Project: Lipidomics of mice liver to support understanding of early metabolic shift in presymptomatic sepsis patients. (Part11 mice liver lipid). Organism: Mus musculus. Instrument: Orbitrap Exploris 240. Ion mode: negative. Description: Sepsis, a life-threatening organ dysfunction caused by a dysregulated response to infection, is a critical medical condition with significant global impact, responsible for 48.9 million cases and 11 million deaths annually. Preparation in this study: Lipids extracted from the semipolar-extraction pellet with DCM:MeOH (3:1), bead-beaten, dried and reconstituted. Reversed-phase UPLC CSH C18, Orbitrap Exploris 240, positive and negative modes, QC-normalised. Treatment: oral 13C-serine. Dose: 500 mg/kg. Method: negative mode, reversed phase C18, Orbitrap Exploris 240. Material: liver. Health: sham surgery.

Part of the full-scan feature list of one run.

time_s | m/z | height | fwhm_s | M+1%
107 | 523.056 | 6.3e4 | 3 | -
108 | 491.998 | 9.3e4 | 3 | -
108 | 440.027 | 6.5e4 | 3 | 28
108 | 481.969 | 6.5e4 | 3 | -
109 | 563.069 | 6.8e4 | 5 | 58
112 | 255.822 | 1.0e5 | 72 | -
112 | 257.819 | 1.0e5 | 79 | -
114 | 698.320 | 3.0e5 | 5 | 36
114 | 766.306 | 1.7e5 | 5 | 33
114 | 558.333 | 1.5e5 | 4 | 21
114 | 704.336 | 1.2e5 | 3 | 32
114 | 313.054 | 8.4e4 | 26 | -
114 | 620.324 | 7.8e4 | 5 | 41
114 | 222.985 | 7.0e4 | 61 | -
114 | 684.332 | 5.9e4 | 4 | -
115 | 215.868 | 1.1e5 | 44 | -
115 | 508.341 | 1.0e5 | 3 | 23
115 | 502.137 | 9.4e4 | 11 | 22
115 | 834.294 | 7.9e4 | 4 | -
115 | 203.978 | 6.3e4 | 68 | -
115 | 274.960 | 5.9e4 | 5 | -
115 | 295.043 | 5.7e4 | 22 | -
117 | 219.845 | 3.4e5 | 73 | -
117 | 221.842 | 2.3e5 | 34 | -
117 | 577.084 | 1.5e5 | 7 | -
118 | 637.052 | 7.7e4 | 3 | -
118 | 491.203 | 7.6e4 | 3 | -
119 | 594.378 | 7.9e4 | 3 | -
119 | 1162.163 | 2.9e5 | 3 | 101
119 | 623.109 | 2.7e5 | 4 | 53
119 | 1160.165 | 2.6e5 | 3 | 66
119 | 697.974 | 2.3e5 | 3 | 47
119 | 664.083 | 2.0e5 | 3 | 35
119 | 695.977 | 1.4e5 | 4 | -
119 | 693.034 | 1.3e5 | 4 | -
119 | 257.955 | 1.1e5 | 5 | -
119 | 709.019 | 1.0e5 | 5 | -
119 | 694.112 | 9.3e4 | 5 | -
120 | 720.010 | 3.4e5 | 4 | 54
120 | 695.110 | 3.4e5 | 4 | -
120 | 678.255 | 3.4e5 | 4 | -
120 | 1124.188 | 3.3e5 | 3 | 78
120 | 667.115 | 2.9e5 | 4 | 41
120 | 696.111 | 2.8e5 | 3 | 51
120 | 201.071 | 2.2e5 | 4 | -
120 | 683.005 | 2.2e5 | 5 | 59
120 | 224.027 | 2.1e5 | 4 | -
120 | 616.284 | 2.0e5 | 4 | -
120 | 241.056 | 2.0e5 | 5 | -
120 | 203.074 | 1.9e5 | 4 | -
120 | 297.047 | 1.4e5 | 5 | -
120 | 225.025 | 1.4e5 | 4 | -
120 | 668.033 | 1.4e5 | 5 | -
120 | 743.134 | 1.4e5 | 3 | -
120 | 746.240 | 1.3e5 | 3 | -
120 | 665.155 | 1.2e5 | 4 | -
120 | 538.267 | 1.2e5 | 5 | -
120 | 694.034 | 1.2e5 | 4 | -
120 | 762.210 | 1.1e5 | 4 | -
120 | 600.262 | 9.0e4 | 4 | -
120 | 658.004 | 8.8e4 | 5 | -
120 | 561.131 | 8.6e4 | 3 | -
120 | 724.006 | 7.8e4 | 3 | -
120 | 711.021 | 7.2e4 | 3 | -
120 | 227.495 | 7.1e4 | 5 | -
121 | 596.279 | 3.0e5 | 3 | 32
121 | 240.059 | 2.6e5 | 4 | -
121 | 694.221 | 1.5e5 | 5 | -
121 | 578.277 | 1.3e5 | 3 | -
121 | 730.040 | 1.2e5 | 5 | -
121 | 693.135 | 9.2e4 | 3 | -
121 | 707.019 | 8.6e4 | 4 | -
121 | 706.018 | 7.1e4 | 3 | -
121 | 807.066 | 7.0e4 | 5 | -
121 | 489.207 | 3.4e5 | 3 | -
121 | 539.190 | 2.8e5 | 4 | 33
121 | 456.161 | 2.7e5 | 3 | -
121 | 488.074 | 2.3e5 | 4 | 26
121 | 461.212 | 2.1e5 | 3 | -
121 | 283.243 | 2.0e5 | 3 | -
121 | 457.190 | 1.8e5 | 4 | 29
121 | 587.150 | 1.5e5 | 3 | -
121 | 723.124 | 9.3e4 | 3 | -
121 | 500.100 | 8.6e4 | 3 | -
122 | 445.238 | 3.3e5 | 3 | 16
122 | 427.158 | 2.0e5 | 3 | 43
122 | 889.368 | 1.6e5 | 3 | 65
122 | 498.103 | 1.1e5 | 3 | -
122 | 492.069 | 6.1e4 | 3 | -
122 | 313.054 | 6.0e4 | 7 | -
122 | 463.097 | 5.9e4 | 3 | -
123 | 464.163 | 1.1e5 | 3 | -
123 | 490.111 | 1.0e5 | 3 | -
123 | 477.140 | 8.0e4 | 3 | -
125 | 506.325 | 1.3e5 | 5 | 24
126 | 255.822 | 9.1e4 | 7 | -
126 | 577.085 | 6.2e4 | 6 | 50
126 | 209.834 | 5.7e4 | 6 | -
127 | 261.892 | 5.9e4 | 5 | -
128 | 494.105 | 2.9e5 | 3 | 20
128 | 517.240 | 2.5e5 | 7 | 21
128 | 477.141 | 2.3e5 | 7 | -
128 | 458.128 | 2.1e5 | 7 | 31
128 | 513.118 | 1.7e5 | 3 | -
128 | 452.139 | 1.4e5 | 6 | -
128 | 225.897 | 7.4e4 | 3 | -
128 | 465.247 | 6.3e4 | 32 | -
129 | 486.192 | 1.2e5 | 5 | -
129 | 371.065 | 1.1e5 | 5 | -
129 | 412.192 | 1.0e5 | 5 | -
129 | 235.926 | 1.0e5 | 14 | -
129 | 501.154 | 1.0e5 | 5 | 42
129 | 507.122 | 9.1e4 | 4 | -
129 | 542.179 | 9.0e4 | 5 | -
129 | 755.507 | 8.3e4 | 5 | -
129 | 290.934 | 7.8e4 | 6 | -
129 | 479.138 | 7.5e4 | 5 | -
129 | 740.125 | 7.5e4 | 4 | -
129 | 706.759 | 6.3e4 | 11 | -
129 | 280.941 | 6.2e4 | 25 | -
129 | 299.026 | 5.8e4 | 9 | -
129 | 497.156 | 5.7e4 | 5 | -
129 | 372.901 | 3.3e5 | 220 | 10
129 | 429.195 | 2.8e5 | 4 | 27
129 | 474.192 | 2.5e5 | 5 | 24
129 | 429.266 | 2.1e5 | 5 | 25
129 | 339.200 | 2.1e5 | 5 | 25
129 | 203.087 | 1.9e5 | 6 | -
129 | 604.149 | 1.6e5 | 5 | 28
129 | 643.184 | 1.3e5 | 4 | -
129 | 378.858 | 1.2e5 | 8 | -
129 | 672.137 | 1.1e5 | 5 | -
129 | 201.071 | 1.0e5 | 5 | -
129 | 308.907 | 9.6e4 | 91 | -
129 | 446.845 | 9.6e4 | 7 | -
129 | 518.833 | 9.5e4 | 9 | -
129 | 576.803 | 9.0e4 | 9 | -
129 | 735.521 | 9.0e4 | 3 | -
129 | 309.174 | 7.8e4 | 5 | -
129 | 621.056 | 7.2e4 | 3 | -
129 | 722.795 | 6.9e4 | 6 | -
129 | 514.833 | 6.6e4 | 6 | -
129 | 619.058 | 6.6e4 | 3 | -
130 | 513.226 | 3.4e5 | 5 | 28
130 | 803.397 | 2.7e5 | 4 | 65
130 | 297.153 | 2.5e5 | 5 | 16
130 | 731.508 | 2.1e5 | 5 | 48
130 | 801.400 | 2.1e5 | 4 | 71
130 | 683.504 | 2.0e5 | 3 | 48
130 | 277.184 | 1.9e5 | 4 | -
130 | 291.200 | 1.8e5 | 4 | -
130 | 310.870 | 1.7e5 | 9 | -
130 | 265.148 | 1.6e5 | 4 | -
130 | 575.197 | 1.5e5 | 4 | 33
130 | 459.291 | 1.5e5 | 5 | -
130 | 752.509 | 1.5e5 | 3 | -
130 | 322.887 | 1.3e5 | 7 | -
130 | 584.284 | 1.0e5 | 5 | -
130 | 456.862 | 9.6e4 | 9 | -
130 | 807.394 | 8.7e4 | 3 | -
130 | 489.155 | 8.7e4 | 3 | -
130 | 305.215 | 8.1e4 | 3 | -
130 | 644.789 | 7.9e4 | 7 | -
130 | 293.178 | 7.7e4 | 5 | -
130 | 488.155 | 7.4e4 | 5 | -
130 | 508.815 | 7.4e4 | 7 | -
130 | 319.889 | 7.2e4 | 9 | -
130 | 212.929 | 6.8e4 | 8 | -
130 | 490.156 | 6.3e4 | 5 | -
130 | 800.402 | 6.2e4 | 3 | -
130 | 248.960 | 6.2e4 | 7 | -
130 | 458.861 | 6.1e4 | 21 | -
130 | 592.837 | 5.7e4 | 9 | -
130 | 343.994 | 1.2e5 | 8 | -
130 | 491.155 | 8.7e4 | 5 | -
130 | 248.849 | 8.6e4 | 8 | -
130 | 203.074 | 8.1e4 | 7 | -
130 | 461.251 | 7.8e4 | 6 | -
130 | 503.155 | 7.7e4 | 5 | 47
130 | 428.270 | 6.7e4 | 5 | -
131 | 246.852 | 6.8e4 | 7 | -
131 | 537.268 | 6.1e4 | 7 | -
132 | 489.246 | 1.9e5 | 8 | -
132 | 465.207 | 1.8e5 | 3 | 36
132 | 521.083 | 1.3e5 | 3 | 45
132 | 515.114 | 1.0e5 | 4 | -
132 | 635.076 | 9.2e4 | 3 | 55
132 | 557.059 | 8.4e4 | 3 | -
132 | 433.191 | 7.1e4 | 3 | -
132 | 557.237 | 5.9e4 | 3 | -
132 | 563.149 | 5.9e4 | 3 | -
133 | 515.190 | 2.1e5 | 3 | 22
133 | 432.161 | 1.7e5 | 3 | 28
133 | 464.074 | 1.1e5 | 3 | -
133 | 466.071 | 9.7e4 | 3 | 23
133 | 403.158 | 8.9e4 | 3 | -
133 | 422.132 | 7.5e4 | 3 | -
133 | 437.212 | 7.0e4 | 3 | -
133 | 474.103 | 6.3e4 | 3 | -
134 | 637.050 | 1.2e5 | 3 | 60
136 | 671.099 | 1.0e5 | 5 | 61
136 | 787.066 | 8.6e4 | 4 | 64
136 | 313.238 | 5.9e4 | 3 | -
138 | 582.378 | 9.3e4 | 5 | 40
138 | 560.819 | 6.5e4 | 18 | -
139 | 464.314 | 8.7e4 | 3 | -
140 | 608.987 | 1.7e5 | 3 | -
140 | 645.072 | 1.7e5 | 3 | -
140 | 321.904 | 1.4e5 | 150 | -
140 | 621.092 | 1.0e5 | 5 | -
140 | 610.984 | 8.4e4 | 3 | -
140 | 652.105 | 7.3e4 | 8 | -
140 | 410.898 | 7.0e4 | 24 | -
140 | 627.067 | 2.1e5 | 4 | -
140 | 591.137 | 1.8e5 | 4 | -
140 | 628.067 | 1.5e5 | 3 | -
140 | 629.066 | 1.0e5 | 3 | -
140 | 647.990 | 8.9e4 | 3 | -
140 | 594.014 | 8.7e4 | 3 | -
140 | 324.882 | 6.0e4 | 7 | -
140 | 633.001 | 5.8e4 | 4 | -
141 | 465.111 | 3.3e5 | 3 | 34
141 | 203.087 | 3.3e5 | 4 | -
141 | 524.111 | 3.2e5 | 3 | 51
141 | 501.087 | 2.7e5 | 4 | 47
141 | 533.118 | 1.9e5 | 4 | 23
141 | 201.071 | 1.8e5 | 4 | -
141 | 925.238 | 1.5e5 | 3 | -
141 | 203.074 | 1.5e5 | 4 | -
141 | 645.992 | 1.3e5 | 5 | -
141 | 460.875 | 8.3e4 | 10 | -
141 | 669.110 | 8.1e4 | 5 | -
141 | 227.492 | 8.0e4 | 5 | -
141 | 239.949 | 6.9e4 | 6 | -
141 | 384.875 | 6.3e4 | 5 | -
142 | 320.886 | 1.2e5 | 5 | -
142 | 737.093 | 1.1e5 | 4 | -
142 | 296.882 | 7.9e4 | 28 | -
142 | 417.071 | 6.8e4 | 3 | -
142 | 446.905 | 6.3e4 | 10 | -
142 | 656.020 | 5.8e4 | 4 | -
142 | 398.132 | 2.8e5 | 3 | 28
142 | 441.207 | 2.5e5 | 3 | -
142 | 279.233 | 2.2e5 | 3 | -
142 | 450.103 | 1.7e5 | 3 | -
142 | 421.138 | 1.4e5 | 4 | -
142 | 424.156 | 1.3e5 | 2 | -
142 | 389.076 | 1.2e5 | 5 | -
142 | 533.236 | 1.1e5 | 3 | -
142 | 607.136 | 1.0e5 | 3 | -
142 | 539.149 | 1.0e5 | 3 | -
142 | 452.100 | 1.0e5 | 3 | -
142 | 805.080 | 8.1e4 | 3 | -
142 | 388.874 | 6.6e4 | 9 | -
142 | 219.892 | 5.8e4 | 8 | -
142 | 214.783 | 5.8e4 | 11 | -
143 | 671.099 | 1.4e5 | 3 | 52
143 | 413.212 | 1.0e5 | 3 | -
144 | 717.105 | 8.5e4 | 3 | -
144 | 595.095 | 7.8e4 | 3 | -
144 | 787.067 | 6.2e4 | 3 | -
145 | 651.103 | 2.4e5 | 4 | 56
145 | 494.325 | 1.1e5 | 5 | 27
151 | 419.180 | 1.6e5 | 5 | 37
155 | 607.059 | 8.9e4 | 3 | 30
159 | 204.974 | 1.6e5 | 29 | -
159 | 228.846 | 6.8e4 | 29 | -
166 | 209.834 | 6.5e4 | 40 | -
166 | 651.103 | 8.2e4 | 5 | -
167 | 419.180 | 2.1e5 | 4 | 30
167 | 255.822 | 1.2e5 | 32 | -
167 | 223.839 | 5.8e4 | 35 | -
168 | 215.868 | 1.5e5 | 31 | -
168 | 252.997 | 1.2e5 | 44 | -
168 | 257.819 | 1.2e5 | 31 | -
168 | 271.007 | 1.0e5 | 49 | -
168 | 217.866 | 8.9e4 | 29 | -
168 | 502.138 | 8.9e4 | 31 | -
168 | 229.874 | 8.7e4 | 42 | -
168 | 261.892 | 8.6e4 | 30 | -
168 | 221.842 | 3.0e5 | 29 | -
168 | 205.840 | 2.2e5 | 30 | -
168 | 504.134 | 6.6e4 | 22 | -
170 | 228.960 | 1.7e5 | 38 | -
170 | 254.957 | 1.3e5 | 38 | -
170 | 229.920 | 6.8e4 | 41 | -
171 | 341.049 | 3.5e5 | 37 | -
171 | 207.837 | 1.9e5 | 31 | -
171 | 225.897 | 5.9e4 | 29 | -
172 | 234.761 | 9.6e4 | 10 | -
172 | 232.764 | 1.3e5 | 11 | -
173 | 492.831 | 7.9e4 | 10 | -
173 | 230.766 | 7.2e4 | 8 | -
174 | 768.133 | 8.7e4 | 6 | -
174 | 255.770 | 7.9e4 | 7 | -
174 | 520.832 | 6.5e4 | 14 | -
174 | 227.492 | 6.0e4 | 7 | -
174 | 769.995 | 3.2e5 | 5 | 53
174 | 794.032 | 2.4e5 | 5 | 57
174 | 698.129 | 2.2e5 | 4 | -
174 | 767.052 | 1.3e5 | 6 | 61
174 | 742.050 | 1.2e5 | 5 | 64
174 | 586.820 | 1.1e5 | 16 | -
174 | 781.033 | 9.2e4 | 5 | -
174 | 739.175 | 8.8e4 | 5 | -
174 | 804.058 | 7.7e4 | 5 | -
174 | 362.873 | 7.4e4 | 10 | -
174 | 768.792 | 7.0e4 | 7 | -
174 | 518.833 | 6.4e4 | 42 | -
174 | 592.837 | 5.9e4 | 20 | -
174 | 240.059 | 5.8e4 | 5 | -
175 | 203.087 | 3.3e5 | 5 | -
175 | 297.047 | 3.2e5 | 3 | 27
175 | 223.028 | 3.1e5 | 4 | -
175 | 699.124 | 3.1e5 | 5 | 49
175 | 697.127 | 2.9e5 | 5 | -
175 | 387.097 | 2.8e5 | 3 | 39
175 | 738.102 | 2.8e5 | 5 | 64
175 | 741.135 | 2.2e5 | 5 | 63
175 | 203.074 | 1.9e5 | 4 | -
175 | 576.864 | 1.6e5 | 7 | -
175 | 881.084 | 1.5e5 | 4 | -
175 | 681.156 | 1.1e5 | 4 | -
175 | 740.138 | 8.6e4 | 4 | -
175 | 715.095 | 8.2e4 | 4 | -
175 | 780.032 | 6.0e4 | 8 | -
175 | 785.039 | 5.9e4 | 5 | -
175 | 548.851 | 5.8e4 | 6 | -
176 | 1308.203 | 2.8e5 | 4 | 92
176 | 1272.227 | 2.2e5 | 5 | 117
176 | 732.022 | 1.8e5 | 5 | 45
176 | 201.071 | 1.4e5 | 5 | -
176 | 783.037 | 1.0e5 | 4 | -
176 | 227.496 | 8.4e4 | 5 | -
176 | 452.845 | 6.7e4 | 10 | -
176 | 812.034 | 5.8e4 | 3 | -
177 | 528.863 | 5.7e4 | 11 | -
178 | 294.885 | 2.0e5 | 291 | -
179 | 518.143 | 1.5e5 | 4 | 26
179 | 505.172 | 9.1e4 | 5 | -
180 | 445.275 | 2.1e5 | 4 | 19
180 | 492.195 | 2.1e5 | 4 | 30
180 | 356.166 | 1.2e5 | 5 | -
180 | 502.223 | 1.0e5 | 4 | 25
180 | 523.252 | 8.0e4 | 3 | -
180 | 517.277 | 7.0e4 | 3 | -
180 | 457.298 | 6.8e4 | 3 | -
181 | 467.190 | 3.3e5 | 5 | 24
181 | 355.158 | 2.8e5 | 5 | -
181 | 417.207 | 1.5e5 | 5 | -
181 | 595.101 | 1.4e5 | 3 | 53
181 | 594.396 | 8.6e4 | 3 | -
181 | 713.095 | 6.2e4 | 4 | -
181 | 651.123 | 6.0e4 | 3 | -
181 | 384.161 | 3.4e5 | 5 | 25
181 | 374.132 | 2.3e5 | 5 | 26
181 | 426.103 | 1.1e5 | 4 | 18
181 | 476.086 | 8.3e4 | 5 | 20
181 | 703.476 | 7.9e4 | 4 | 46
181 | 509.237 | 7.6e4 | 5 | 25
181 | 255.233 | 7.1e4 | 5 | -
181 | 389.213 | 6.9e4 | 4 | -
181 | 677.425 | 6.3e4 | 3 | -
182 | 416.074 | 3.5e5 | 5 | 19
182 | 397.138 | 1.1e5 | 5 | 27
182 | 420.068 | 8.9e4 | 5 | 27
182 | 219.892 | 5.7e4 | 7 | -
183 | 209.834 | 5.7e4 | 4 | -
184 | 217.866 | 6.3e4 | 5 | -
185 | 257.819 | 8.9e4 | 5 | -
185 | 492.109 | 6.2e4 | 5 | -
185 | 261.892 | 5.8e4 | 5 | -
185 | 502.138 | 8.8e4 | 5 | -
186 | 517.277 | 1.8e5 | 2 | -
186 | 541.148 | 1.7e5 | 3 | -
186 | 494.244 | 1.7e5 | 6 | -
186 | 545.272 | 1.6e5 | 2 | -
186 | 480.170 | 9.6e4 | 3 | -
187 | 595.101 | 8.6e4 | 3 | -
187 | 746.120 | 7.2e4 | 4 | -
187 | 297.047 | 5.9e4 | 5 | -
187 | 475.276 | 1.6e5 | 5 | -
187 | 203.087 | 1.5e5 | 6 | -
187 | 223.028 | 1.4e5 | 7 | -
187 | 857.462 | 1.4e5 | 4 | -
187 | 759.539 | 1.1e5 | 6 | 54
187 | 305.917 | 1.1e5 | 21 | -
187 | 745.122 | 8.5e4 | 5 | -
187 | 344.135 | 6.4e4 | 7 | -
187 | 638.198 | 6.3e4 | 5 | -
188 | 502.223 | 3.5e5 | 5 | 27
188 | 297.153 | 3.3e5 | 5 | 21
188 | 339.200 | 3.0e5 | 5 | 23
188 | 277.184 | 2.8e5 | 5 | 17
188 | 291.200 | 2.5e5 | 3 | -
188 | 378.918 | 2.3e5 | 158 | -
188 | 603.228 | 2.3e5 | 5 | 23
188 | 739.567 | 2.2e5 | 3 | 46
188 | 265.148 | 2.0e5 | 5 | -
188 | 772.454 | 1.8e5 | 3 | 49
